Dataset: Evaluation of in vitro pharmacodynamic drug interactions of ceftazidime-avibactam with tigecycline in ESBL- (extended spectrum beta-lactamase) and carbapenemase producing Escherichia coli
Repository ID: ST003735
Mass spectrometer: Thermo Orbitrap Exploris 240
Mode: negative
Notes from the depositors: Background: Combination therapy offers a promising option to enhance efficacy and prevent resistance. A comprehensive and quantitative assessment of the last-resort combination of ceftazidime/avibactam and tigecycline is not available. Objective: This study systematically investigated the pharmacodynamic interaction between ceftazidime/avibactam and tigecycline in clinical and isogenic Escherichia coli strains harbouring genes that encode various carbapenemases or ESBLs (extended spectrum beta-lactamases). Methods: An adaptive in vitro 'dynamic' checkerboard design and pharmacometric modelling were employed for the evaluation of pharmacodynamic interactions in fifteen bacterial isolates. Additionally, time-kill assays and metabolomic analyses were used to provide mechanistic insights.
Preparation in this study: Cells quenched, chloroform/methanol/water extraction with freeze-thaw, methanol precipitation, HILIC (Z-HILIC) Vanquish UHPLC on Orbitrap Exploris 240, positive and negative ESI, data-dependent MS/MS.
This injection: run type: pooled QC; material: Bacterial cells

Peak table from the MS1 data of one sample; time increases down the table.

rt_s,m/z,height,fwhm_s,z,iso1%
1168,107.0446,2.5e5,5,-,-
1170,141.0171,6.6e5,4,-,-
1170,116.0256,8.6e4,6,-,-
1170,155.0020,7.6e5,2,-,-
1171,157.1236,2.0e5,68,-,-
1171,147.0679,9.9e4,6,-,-
1171,61.0182,2.2e6,12,-,-
1171,171.0679,3.6e5,6,1,9
1171,186.0788,2.2e5,7,-,-
1171,198.0787,1.6e5,6,-,-
1171,173.0835,1.2e5,10,-,-
1171,225.0897,1.2e5,6,-,-
1171,175.0628,1.1e5,9,-,-
1171,183.0679,1.1e5,6,-,-
1171,189.0784,1.1e5,11,-,-
1171,212.0944,9.2e4,6,-,-
1171,210.0788,9.0e4,6,-,-
1171,144.0569,8.7e4,6,-,-
1171,202.0737,8.5e4,6,-,-
1171,194.9740,8.0e4,6,-,-
1171,216.0893,7.2e4,6,-,-
1173,65.0146,1.2e6,8,-,-
1173,66.0098,2.2e5,3,-,-
1173,90.0099,1.7e5,3,-,-
1173,213.0896,1.3e5,6,-,-
1173,185.0836,1.0e5,6,-,-
1175,83.0252,1.0e6,9,-,-
1175,109.0409,6.4e5,3,-,-
1175,91.0303,5.2e5,3,-,-
1175,107.0364,4.8e5,3,-,-
1175,145.0522,3.5e5,3,1,6
1175,132.0569,3.3e5,3,1,8
1175,124.0518,2.8e5,3,-,-
1175,157.0522,2.6e5,9,1,9
1175,163.0628,2.5e5,9,1,7
1175,120.0569,2.4e5,3,-,-
1175,159.0679,2.4e5,7,-,-
1175,130.0413,2.4e5,3,-,-
1175,92.0255,2.3e5,9,-,-
1175,118.0412,2.0e5,3,-,-
